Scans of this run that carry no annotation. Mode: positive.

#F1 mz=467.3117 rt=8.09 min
pk 467.314 100
pk 465.376 5
pk 465.294 5
pk 412.293 7
pk 337.245 8
pk 333.203 9
pk 283.212 5
pk 187.073 13
pk 165.090 11
pk 134.985 5

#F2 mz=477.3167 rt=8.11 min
pk 477.312 100
pk 475.361 9
pk 475.308 5
pk 366.199 11
pk 365.189 38
pk 341.212 7
pk 339.248 17
pk 253.064 11
pk 154.056 7
pk 153.055 50

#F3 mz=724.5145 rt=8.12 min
pk 724.514 98
pk 722.520 9
pk 666.484 9
pk 543.490 9
pk 542.476 18
pk 540.479 9
pk 472.295 10
pk 471.282 31
pk 470.285 100
pk 184.071 28

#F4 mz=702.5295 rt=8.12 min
pk 428.282 3
pk 413.290 4
pk 412.282 18
pk 338.253 5
pk 337.254 16
pk 319.239 8
pk 227.143 6
pk 185.077 6
pk 184.073 100

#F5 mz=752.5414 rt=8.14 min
pk 750.518 14
pk 454.297 14
pk 413.291 50
pk 412.284 100
pk 337.248 54
pk 319.241 21
pk 227.143 19
pk 209.132 20
pk 184.074 51
pk 158.077 13

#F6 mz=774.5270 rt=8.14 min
pk 774.521 28
pk 772.507 4
pk 631.582 4
pk 471.292 11
pk 470.289 41
pk 339.285 5
pk 185.077 6
pk 184.074 100

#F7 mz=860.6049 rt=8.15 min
pk 860.605 100
pk 858.559 7
pk 746.494 7
pk 677.546 7
pk 477.236 7
pk 468.307 20
pk 207.999 15
pk 184.076 11
pk 184.055 7
pk 109.104 11

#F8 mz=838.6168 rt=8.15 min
pk 655.559 12
pk 429.319 19
pk 428.314 70
pk 428.265 13
pk 414.297 19
pk 357.282 9
pk 339.265 18
pk 207.998 10
pk 184.072 100
pk 146.987 15

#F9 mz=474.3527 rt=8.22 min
pk 474.353 100
pk 365.197 14
pk 363.255 10
pk 362.226 31
pk 250.100 8
pk 249.098 9
pk 171.065 26
pk 153.055 24
pk 135.003 16
pk 125.058 18

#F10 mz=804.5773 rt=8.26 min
pk 804.568 9
pk 762.545 5
pk 761.533 8
pk 745.468 5
pk 625.511 11
pk 621.486 9
pk 185.079 6
pk 184.073 100
pk 164.008 15
pk 146.983 17

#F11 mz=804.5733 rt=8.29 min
pk 762.541 6
pk 761.548 10
pk 642.587 4
pk 625.520 7
pk 622.486 4
pk 621.491 7
pk 185.076 8
pk 184.073 100
pk 164.007 11
pk 146.980 15

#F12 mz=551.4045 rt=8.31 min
pk 551.408 100
pk 434.297 2
pk 433.268 2
pk 433.227 1
pk 416.285 5
pk 415.281 16
pk 266.133 2
pk 264.266 2
pk 248.130 3
pk 220.133 3

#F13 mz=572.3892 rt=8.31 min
pk 572.390 100
pk 513.379 10
pk 512.369 29
pk 461.271 13
pk 460.265 37
pk 400.241 24
pk 288.117 12
pk 266.139 54
pk 248.128 35
pk 202.124 30

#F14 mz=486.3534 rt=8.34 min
pk 486.355 100
pk 484.481 3
pk 413.262 2
pk 375.224 13
pk 374.229 64
pk 350.241 2
pk 262.106 15
pk 262.049 3
pk 226.928 3
pk 158.968 4

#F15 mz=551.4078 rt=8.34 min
pk 551.404 100
pk 549.055 3
pk 548.401 3
pk 456.301 5
pk 434.286 5
pk 433.297 6
pk 416.287 17
pk 415.285 41
pk 248.122 8
pk 220.138 3

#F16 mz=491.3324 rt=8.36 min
pk 491.334 100
pk 488.362 4
pk 488.289 6
pk 381.220 4
pk 380.215 7
pk 379.203 41
pk 379.162 8
pk 267.088 6
pk 167.084 3
pk 158.963 6

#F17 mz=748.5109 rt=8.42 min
pk 748.510 55
pk 605.547 4
pk 494.280 5
pk 493.268 30
pk 492.268 100
pk 470.284 3
pk 185.076 5
pk 184.074 68

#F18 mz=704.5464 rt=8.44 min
pk 413.286 28
pk 412.282 100
pk 338.252 16
pk 337.250 63
pk 320.241 11
pk 319.241 28
pk 227.144 28
pk 213.162 10
pk 209.132 19
pk 184.073 45

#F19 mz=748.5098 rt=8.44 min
pk 748.512 51
pk 606.549 6
pk 605.555 7
pk 493.271 25
pk 492.270 80
pk 470.286 36
pk 426.268 4
pk 200.949 6
pk 185.078 10
pk 184.074 100

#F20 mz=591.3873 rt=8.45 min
pk 591.384 100
pk 534.377 6
pk 481.282 9
pk 479.250 21
pk 421.262 5
pk 367.125 6
pk 285.137 4
pk 229.071 4
pk 213.076 16
pk 211.062 9

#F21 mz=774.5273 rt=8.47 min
pk 774.524 69
pk 494.278 4
pk 493.271 31
pk 492.269 100
pk 492.141 4
pk 184.073 31

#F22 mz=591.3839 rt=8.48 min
pk 591.384 100
pk 533.377 14
pk 481.270 11
pk 479.259 30
pk 367.140 11
pk 335.215 9
pk 213.068 31
pk 195.056 9
pk 167.070 12
pk 149.059 9

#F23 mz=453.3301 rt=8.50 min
pk 453.331 32
pk 319.214 3
pk 318.210 18
pk 317.206 100

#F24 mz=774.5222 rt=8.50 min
pk 774.525 65
pk 494.273 4
pk 493.271 32
pk 492.267 100
pk 184.073 44

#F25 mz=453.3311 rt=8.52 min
pk 453.334 33
pk 318.210 23
pk 317.204 100

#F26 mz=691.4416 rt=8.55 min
pk 691.441 100
pk 689.481 11
pk 688.478 14
pk 631.422 16
pk 270.104 9
pk 269.100 47
pk 251.092 50
pk 233.079 12
pk 205.085 12
pk 184.073 30

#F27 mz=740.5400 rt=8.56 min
pk 740.538 100
pk 738.554 19
pk 482.285 14
pk 471.291 24
pk 470.287 99
pk 454.300 11
pk 426.296 17
pk 337.252 13
pk 184.075 24
pk 164.007 10

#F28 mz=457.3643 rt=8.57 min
pk 457.360 88
pk 323.249 7
pk 322.247 19
pk 322.223 13
pk 321.241 100
pk 321.180 5
pk 318.221 7
pk 318.196 10
pk 303.228 7
pk 176.072 7

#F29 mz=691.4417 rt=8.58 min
pk 691.440 100
pk 689.473 24
pk 688.469 47
pk 631.419 20
pk 413.262 32
pk 325.168 15
pk 269.102 46
pk 251.092 59
pk 205.087 20
pk 184.072 34

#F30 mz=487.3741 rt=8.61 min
pk 487.374 45
pk 353.266 3
pk 352.250 22
pk 351.248 100

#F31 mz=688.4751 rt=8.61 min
pk 688.477 100
pk 686.473 14
pk 628.465 18
pk 414.297 32
pk 308.145 20
pk 269.101 19
pk 251.090 57
pk 233.082 17
pk 205.082 14
pk 184.073 25

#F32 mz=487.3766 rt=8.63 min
pk 394.804 4
pk 353.236 6
pk 352.257 21
pk 351.245 100
pk 283.259 6
pk 184.872 6
pk 158.966 18

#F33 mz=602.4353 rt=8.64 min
pk 602.439 100
pk 600.422 17
pk 545.380 24
pk 493.279 17
pk 491.319 14
pk 490.320 22
pk 488.302 13
pk 433.248 19
pk 225.076 81
pk 207.063 27

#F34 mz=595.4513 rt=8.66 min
pk 595.453 100
pk 341.355 2
pk 340.362 7
pk 314.204 3
pk 313.198 8
pk 312.324 7
pk 311.290 8
pk 283.263 8
pk 226.952 2
pk 200.949 8

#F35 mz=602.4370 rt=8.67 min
pk 602.439 100
pk 600.427 34
pk 545.383 26
pk 545.326 17
pk 493.279 18
pk 490.313 36
pk 490.283 23
pk 433.253 17
pk 225.076 73
pk 207.061 26

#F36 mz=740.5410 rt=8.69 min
pk 740.542 65
pk 486.312 5
pk 485.305 24
pk 484.302 100

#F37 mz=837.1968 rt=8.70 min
pk 837.192 100
pk 357.064 9
pk 356.068 11
pk 300.061 9
pk 299.057 9
pk 241.094 10
pk 226.956 13
pk 225.045 9
pk 184.072 88
pk 146.985 18

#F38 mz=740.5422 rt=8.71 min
pk 740.542 59
pk 486.309 6
pk 485.306 29
pk 484.301 100

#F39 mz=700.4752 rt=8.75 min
pk 700.475 100
pk 697.516 20
pk 641.452 10
pk 640.465 17
pk 640.436 13
pk 455.291 12
pk 454.285 13
pk 320.145 17
pk 226.955 26
pk 184.069 35

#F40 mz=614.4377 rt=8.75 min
pk 614.434 100
pk 612.460 3
pk 504.331 5
pk 503.314 12
pk 502.312 37
pk 502.184 3
pk 391.183 5
pk 390.198 11
pk 390.158 3
pk 216.917 3

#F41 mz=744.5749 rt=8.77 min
pk 427.298 35
pk 426.295 100
pk 338.253 24
pk 337.250 86
pk 319.240 46
pk 227.143 34
pk 213.164 14
pk 209.133 20
pk 184.072 34
pk 172.097 17

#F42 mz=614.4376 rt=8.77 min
pk 614.438 100
pk 612.481 3
pk 503.314 15
pk 502.314 33
pk 502.260 8
pk 391.181 4
pk 390.182 11
pk 390.137 4
pk 372.194 4
pk 334.129 3

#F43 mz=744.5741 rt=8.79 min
pk 468.305 37
pk 427.302 30
pk 426.298 99
pk 338.256 27
pk 337.249 100
pk 319.245 41
pk 227.140 23
pk 209.131 48
pk 200.952 27
pk 184.070 67

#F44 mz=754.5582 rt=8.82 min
pk 754.561 85
pk 476.275 3
pk 472.292 6
pk 471.291 28
pk 470.287 100
pk 452.274 4
pk 395.259 3
pk 184.072 9

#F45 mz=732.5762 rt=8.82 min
pk 454.292 29
pk 413.284 29
pk 412.282 100
pk 338.253 17
pk 337.249 58
pk 319.236 32
pk 227.143 20
pk 213.162 11
pk 209.130 13
pk 184.074 32

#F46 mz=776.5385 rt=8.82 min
pk 776.539 70
pk 774.520 5
pk 597.486 6
pk 494.286 6
pk 493.271 33
pk 492.269 100
pk 492.170 6
pk 385.274 5
pk 200.951 8
pk 184.073 23

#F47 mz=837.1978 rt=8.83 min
pk 837.197 100
pk 776.526 7
pk 766.553 14
pk 484.305 7
pk 357.063 9
pk 355.068 10
pk 240.093 8
pk 239.096 10
pk 226.951 9
pk 184.073 38

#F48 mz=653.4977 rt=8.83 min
pk 651.458 52
pk 373.214 42
pk 371.229 100
pk 355.264 52
pk 317.196 42
pk 310.934 40
pk 242.940 42
pk 226.946 75
pk 200.953 56
pk 184.882 61

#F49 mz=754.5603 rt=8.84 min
pk 754.561 92
pk 752.539 5
pk 484.304 14
pk 476.282 6
pk 472.296 5
pk 471.289 27
pk 470.286 100
pk 452.262 4
pk 184.070 17

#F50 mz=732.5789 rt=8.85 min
pk 454.285 33
pk 413.284 26
pk 412.283 78
pk 338.256 15
pk 337.251 65
pk 319.241 32
pk 241.194 13
pk 227.146 24
pk 209.133 17
pk 184.074 100

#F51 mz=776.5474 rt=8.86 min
pk 776.540 76
pk 774.531 17
pk 597.496 12
pk 493.270 42
pk 492.266 100
pk 435.254 13
pk 385.269 17
pk 200.952 26
pk 184.070 72
pk 146.983 16

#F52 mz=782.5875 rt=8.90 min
pk 780.547 8
pk 721.489 5
pk 642.598 7
pk 641.597 12
pk 641.568 10
pk 597.496 6
pk 577.526 5
pk 435.242 10
pk 184.073 100
pk 146.982 20

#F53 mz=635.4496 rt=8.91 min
pk 635.453 100
pk 633.433 38
pk 633.354 15
pk 523.327 18
pk 521.307 30
pk 349.224 14
pk 311.303 12
pk 283.256 16
pk 226.950 49
pk 158.965 28

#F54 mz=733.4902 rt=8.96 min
pk 733.488 89
pk 730.524 11
pk 674.475 9
pk 673.460 12
pk 478.284 9
pk 477.277 36
pk 476.273 100
pk 297.096 19
pk 279.088 13
pk 184.073 22

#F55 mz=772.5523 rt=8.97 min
pk 770.465 10
pk 769.563 6
pk 542.259 16
pk 470.309 15
pk 469.311 43
pk 468.310 100
pk 468.229 9
pk 362.933 7
pk 226.951 26
pk 184.072 44

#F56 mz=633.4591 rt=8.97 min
pk 631.493 99
pk 630.484 14
pk 354.242 20
pk 353.228 38
pk 349.233 100
pk 349.200 38
pk 295.184 15
pk 226.960 47
pk 210.101 16
pk 209.113 51

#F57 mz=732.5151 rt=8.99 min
pk 732.514 51
pk 730.521 7
pk 673.470 7
pk 477.277 24
pk 476.273 100
pk 454.291 32
pk 297.098 12
pk 279.085 11
pk 251.089 4
pk 184.072 10

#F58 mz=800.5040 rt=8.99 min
pk 734.518 14
pk 733.517 46
pk 733.438 12
pk 732.515 100
pk 477.264 16
pk 476.277 63
pk 469.308 7
pk 468.312 18
pk 184.074 18
pk 158.967 6

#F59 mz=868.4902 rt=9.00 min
pk 803.533 3
pk 798.461 3
pk 735.527 5
pk 734.521 19
pk 733.516 45
pk 733.435 7
pk 732.515 100
pk 477.281 15
pk 476.274 45
pk 226.953 5

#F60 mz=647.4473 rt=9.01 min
pk 647.446 100
pk 645.496 2
pk 537.311 4
pk 536.325 9
pk 535.323 24
pk 424.201 2
pk 423.198 5
pk 229.071 4
pk 213.068 3
pk 211.059 4

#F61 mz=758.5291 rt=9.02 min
pk 758.528 79
pk 478.276 5
pk 477.275 29
pk 476.273 100
pk 184.073 25

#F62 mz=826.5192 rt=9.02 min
pk 760.524 9
pk 759.537 51
pk 758.530 100
pk 477.278 11
pk 477.223 3
pk 476.272 59
pk 476.182 5
pk 184.075 5

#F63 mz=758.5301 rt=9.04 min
pk 758.530 63
pk 478.281 4
pk 477.276 34
pk 476.272 100
pk 184.073 24

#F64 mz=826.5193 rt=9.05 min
pk 826.523 9
pk 760.537 13
pk 759.535 56
pk 759.428 7
pk 758.528 100
pk 758.402 13
pk 542.247 6
pk 477.273 14
pk 476.275 75
pk 226.954 6

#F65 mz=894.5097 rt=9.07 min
pk 826.540 7
pk 760.547 16
pk 760.487 7
pk 759.546 38
pk 758.535 100
pk 477.283 13
pk 477.260 11
pk 476.272 35
pk 226.943 11
pk 200.951 6

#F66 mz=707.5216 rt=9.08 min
pk 707.521 66
pk 705.507 8
pk 469.310 8
pk 468.303 25
pk 455.291 18
pk 454.290 100
pk 445.302 9
pk 428.289 19
pk 427.278 88
pk 200.954 13

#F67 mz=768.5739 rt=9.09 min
pk 768.574 75
pk 627.523 4
pk 486.297 5
pk 486.264 3
pk 485.308 28
pk 484.302 100
pk 341.304 4
pk 226.949 10
pk 184.071 9

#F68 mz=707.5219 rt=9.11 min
pk 707.516 58
pk 705.517 17
pk 468.309 39
pk 455.295 22
pk 454.295 100
pk 428.286 23
pk 427.283 83
pk 321.250 12
pk 200.951 18
pk 184.076 38

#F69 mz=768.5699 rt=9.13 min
pk 768.574 68
pk 628.533 9
pk 627.534 15
pk 486.286 7
pk 485.309 34
pk 484.300 100
pk 341.304 10
pk 270.984 5
pk 226.952 27
pk 184.072 5

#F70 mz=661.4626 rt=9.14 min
pk 661.462 100
pk 602.443 6
pk 601.438 16
pk 550.343 6
pk 549.334 26
pk 489.318 12
pk 377.188 8
pk 226.080 7
pk 225.075 59
pk 207.065 10

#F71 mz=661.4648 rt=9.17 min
pk 661.463 100
pk 659.504 7
pk 658.500 10
pk 602.450 7
pk 601.444 21
pk 549.341 18
pk 489.318 15
pk 377.193 6
pk 225.076 49
pk 207.065 8

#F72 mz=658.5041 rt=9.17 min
pk 658.506 45
pk 656.480 13
pk 601.445 33
pk 549.340 34
pk 546.377 13
pk 489.318 32
pk 377.194 14
pk 243.085 8
pk 225.076 100
pk 207.065 17

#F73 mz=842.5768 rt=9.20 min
pk 842.574 100
pk 840.190 12
pk 839.211 12
pk 783.553 9
pk 782.544 17
pk 364.169 10
pk 347.161 8
pk 346.161 22
pk 318.169 8
pk 300.156 10

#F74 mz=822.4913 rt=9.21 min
pk 822.494 100
pk 758.521 12
pk 544.257 9
pk 543.248 20
pk 542.251 88
pk 542.134 9
pk 486.362 11
pk 477.333 12
pk 226.952 9
pk 184.071 13

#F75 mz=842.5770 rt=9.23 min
pk 842.574 100
pk 840.194 10
pk 839.198 8
pk 784.595 5
pk 783.554 9
pk 782.555 13
pk 364.176 11
pk 346.162 20
pk 318.169 5
pk 226.951 9

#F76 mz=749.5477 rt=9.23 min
pk 749.550 100
pk 747.506 30
pk 469.305 11
pk 468.306 18
pk 467.297 12
pk 467.270 14
pk 466.292 53
pk 454.289 10
pk 269.104 20
pk 251.089 35

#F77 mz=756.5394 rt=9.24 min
pk 756.541 100
pk 697.516 8
pk 696.511 15
pk 644.415 9
pk 584.395 11
pk 321.153 8
pk 320.149 41
pk 302.135 7
pk 292.157 7
pk 184.074 7

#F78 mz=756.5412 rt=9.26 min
pk 756.539 100
pk 697.520 6
pk 696.526 15
pk 644.413 11
pk 584.382 9
pk 320.146 24
pk 302.138 5
pk 274.142 5
pk 256.133 4
pk 184.073 8

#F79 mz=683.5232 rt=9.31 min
pk 683.522 57
pk 446.303 3
pk 445.289 14
pk 429.292 5
pk 428.280 23
pk 427.281 100
pk 226.942 3

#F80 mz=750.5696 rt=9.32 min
pk 750.564 51
pk 748.527 6
pk 684.523 10
pk 683.525 22
pk 470.324 4
pk 469.310 36
pk 468.308 100
pk 427.280 13
pk 226.955 5
pk 184.072 4

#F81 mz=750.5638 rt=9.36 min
pk 750.563 72
pk 470.315 6
pk 469.311 30
pk 468.306 100

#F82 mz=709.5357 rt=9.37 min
pk 709.536 72
pk 446.293 8
pk 445.287 12
pk 445.212 3
pk 429.283 3
pk 428.282 22
pk 427.281 100
pk 200.953 8

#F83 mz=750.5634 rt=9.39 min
pk 750.565 56
pk 470.310 5
pk 469.311 29
pk 468.307 100

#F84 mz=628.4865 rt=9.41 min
pk 562.503 11
pk 561.500 31
pk 560.501 100
pk 560.366 8
pk 356.296 6
pk 341.353 7
pk 337.234 6
pk 226.956 6
pk 218.921 5
pk 200.954 4

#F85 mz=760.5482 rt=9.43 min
pk 760.551 49
pk 757.575 5
pk 478.288 5
pk 477.275 28
pk 476.275 100
pk 226.949 9
pk 218.923 4
pk 216.922 6
pk 184.072 18
pk 158.967 4

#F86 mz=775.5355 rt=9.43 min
pk 775.536 100
pk 710.552 8
pk 709.541 17
pk 664.391 6
pk 663.408 17
pk 427.278 15
pk 336.927 10
pk 267.084 13
pk 226.952 9
pk 200.951 16

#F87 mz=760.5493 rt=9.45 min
pk 760.550 55
pk 758.567 5
pk 757.579 7
pk 478.286 6
pk 477.275 26
pk 476.273 100
pk 226.943 6
pk 216.924 7
pk 184.075 31
pk 158.962 4

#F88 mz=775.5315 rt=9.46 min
pk 775.523 100
pk 709.544 15
pk 664.412 8
pk 663.383 12
pk 468.303 9
pk 285.095 15
pk 283.090 8
pk 267.089 15
pk 200.948 10
pk 184.068 12

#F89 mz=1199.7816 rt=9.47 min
pk 1199.775 100
pk 1197.745 1
pk 1026.368 1
pk 921.567 1
pk 563.228 1

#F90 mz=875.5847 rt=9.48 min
pk 875.585 100
pk 873.631 44
pk 872.623 42
pk 816.555 19
pk 815.565 21
pk 324.115 11
pk 323.110 41
pk 305.099 24
pk 277.111 18
pk 226.956 11

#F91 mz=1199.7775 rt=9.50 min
pk 1199.778 100
pk 830.553 1
pk 796.518 1
pk 760.546 1
pk 720.927 1
pk 336.117 1
pk 294.922 1

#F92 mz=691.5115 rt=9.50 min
pk 691.510 100
pk 689.497 63
pk 580.387 8
pk 579.380 29
pk 578.362 9
pk 577.367 25
pk 465.247 9
pk 411.269 12
pk 226.948 9
pk 200.953 9

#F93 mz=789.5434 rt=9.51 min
pk 789.551 100
pk 786.582 9
pk 730.504 7
pk 729.524 14
pk 677.428 7
pk 297.094 22
pk 279.087 13
pk 235.097 7
pk 207.102 12
pk 184.074 61

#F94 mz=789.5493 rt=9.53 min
pk 789.546 100
pk 787.598 8
pk 786.591 10
pk 729.526 11
pk 677.426 8
pk 617.399 7
pk 297.095 28
pk 279.087 16
pk 207.102 11
pk 184.073 34

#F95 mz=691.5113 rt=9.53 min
pk 691.507 100
pk 689.493 72
pk 689.420 13
pk 579.394 28
pk 579.348 13
pk 577.359 26
pk 465.233 19
pk 226.947 16
pk 216.923 19
pk 158.964 14

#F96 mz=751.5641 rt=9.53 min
pk 751.568 100
pk 749.556 1
pk 615.491 2
pk 470.311 3
pk 469.307 8
pk 468.306 13
pk 420.256 2
pk 419.250 3
pk 226.953 2
pk 216.925 2

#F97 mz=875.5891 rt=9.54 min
pk 875.587 100
pk 873.623 35
pk 873.581 19
pk 872.630 59
pk 872.564 23
pk 816.600 16
pk 324.103 17
pk 323.109 77
pk 305.102 24
pk 259.097 17

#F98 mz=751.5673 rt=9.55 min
pk 751.568 100
pk 709.528 1
pk 470.303 1
pk 469.312 6
pk 468.301 7
pk 468.240 1
pk 420.252 1
pk 419.257 1
pk 226.958 1
pk 184.072 1

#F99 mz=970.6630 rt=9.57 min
pk 970.661 64
pk 910.649 9
pk 498.888 12
pk 430.918 13
pk 422.888 9
pk 418.189 14
pk 372.184 9
pk 226.952 100
pk 196.934 7
pk 158.966 22

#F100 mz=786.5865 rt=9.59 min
pk 786.590 32
pk 784.565 13
pk 729.524 19
pk 617.400 13
pk 353.153 12
pk 297.096 64
pk 279.088 39
pk 251.089 13
pk 233.080 10
pk 184.073 100

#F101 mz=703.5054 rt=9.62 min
pk 703.510 100
pk 592.379 9
pk 591.384 24
pk 480.257 4
pk 479.260 8
pk 419.248 8
pk 362.926 3
pk 226.950 24
pk 184.073 7
pk 158.963 5

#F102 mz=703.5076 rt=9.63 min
pk 703.510 100
pk 592.389 8
pk 591.383 25
pk 480.260 2
pk 479.260 10
pk 419.251 3
pk 286.145 2
pk 226.951 17
pk 184.069 5
pk 158.962 5

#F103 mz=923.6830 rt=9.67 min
pk 923.686 100
pk 799.507 7
pk 447.894 8
pk 429.094 8
pk 355.075 10
pk 237.079 31
pk 226.950 23
pk 200.951 11
pk 158.964 14
pk 146.981 8

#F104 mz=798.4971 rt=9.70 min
pk 798.495 100
pk 688.486 10
pk 686.446 18
pk 544.261 15
pk 543.261 29
pk 542.252 91
pk 459.230 15
pk 362.922 11
pk 226.950 37
pk 184.073 24

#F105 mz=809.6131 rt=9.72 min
pk 809.614 100
pk 752.540 2
pk 751.543 2
pk 627.533 1
pk 527.346 2
pk 336.920 2
pk 226.949 3
pk 200.953 4
pk 184.075 9
pk 146.982 4

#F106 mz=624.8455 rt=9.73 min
pk 623.034 28
pk 622.973 8
pk 622.034 100
pk 558.034 9
pk 540.005 12
pk 477.989 7
pk 340.355 7
pk 226.954 18
pk 216.924 17
pk 158.963 21

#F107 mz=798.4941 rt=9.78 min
pk 798.491 100
pk 742.539 8
pk 665.525 7
pk 544.247 16
pk 543.252 25
pk 542.256 89
pk 542.174 14
pk 226.952 15
pk 200.951 7
pk 184.070 22

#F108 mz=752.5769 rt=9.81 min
pk 752.580 51
pk 685.447 5
pk 470.305 5
pk 469.315 28
pk 468.309 100
pk 226.949 4

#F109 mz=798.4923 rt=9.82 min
pk 798.482 88
pk 544.248 8
pk 543.258 23
pk 542.253 100
pk 542.190 20
pk 226.948 27
pk 200.951 8
pk 184.074 17
pk 158.965 9
pk 148.005 7

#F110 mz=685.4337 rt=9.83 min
pk 685.433 100

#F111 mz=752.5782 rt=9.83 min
pk 752.572 79
pk 686.432 37
pk 685.432 72
pk 551.338 6
pk 470.311 13
pk 469.303 26
pk 468.305 100
pk 462.264 7
pk 226.951 11
pk 216.922 9

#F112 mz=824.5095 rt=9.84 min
pk 824.511 100
pk 691.537 11
pk 687.438 12
pk 686.438 49
pk 685.438 67
pk 544.237 10
pk 543.258 25
pk 542.249 98
pk 226.950 24
pk 216.923 11

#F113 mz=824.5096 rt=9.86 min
pk 824.503 100
pk 691.526 22
pk 686.427 30
pk 685.438 38
pk 545.270 10
pk 544.246 15
pk 543.258 31
pk 542.251 94
pk 411.281 10
pk 226.948 20

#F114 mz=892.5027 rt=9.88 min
pk 827.526 11
pk 826.497 11
pk 825.509 46
pk 824.510 100
pk 824.406 17
pk 824.354 8
pk 543.255 10
pk 542.259 24
pk 226.950 46
pk 158.955 16

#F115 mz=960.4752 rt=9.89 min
pk 826.503 12
pk 826.457 12
pk 825.511 39
pk 824.512 100
pk 685.443 13
pk 542.256 25
pk 362.926 9
pk 336.932 8
pk 226.951 57
pk 158.965 18

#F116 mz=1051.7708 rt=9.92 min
pk 1051.767 100
pk 824.505 6
pk 488.852 8
pk 420.892 6
pk 355.053 7
pk 352.898 8
pk 226.951 36
pk 216.925 8
pk 158.966 10
pk 135.006 14

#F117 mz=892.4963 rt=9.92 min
pk 826.513 20
pk 826.424 6
pk 825.523 52
pk 824.509 100
pk 543.255 8
pk 542.242 24
pk 362.924 7
pk 226.949 35
pk 216.926 7
pk 158.966 16

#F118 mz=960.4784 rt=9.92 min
pk 826.524 29
pk 825.515 66
pk 824.511 100
pk 543.255 14
pk 542.242 34
pk 299.172 14
pk 270.973 12
pk 226.949 55
pk 216.916 20
pk 158.961 17

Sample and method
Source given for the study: animalia
Mass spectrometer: maXis
Preparation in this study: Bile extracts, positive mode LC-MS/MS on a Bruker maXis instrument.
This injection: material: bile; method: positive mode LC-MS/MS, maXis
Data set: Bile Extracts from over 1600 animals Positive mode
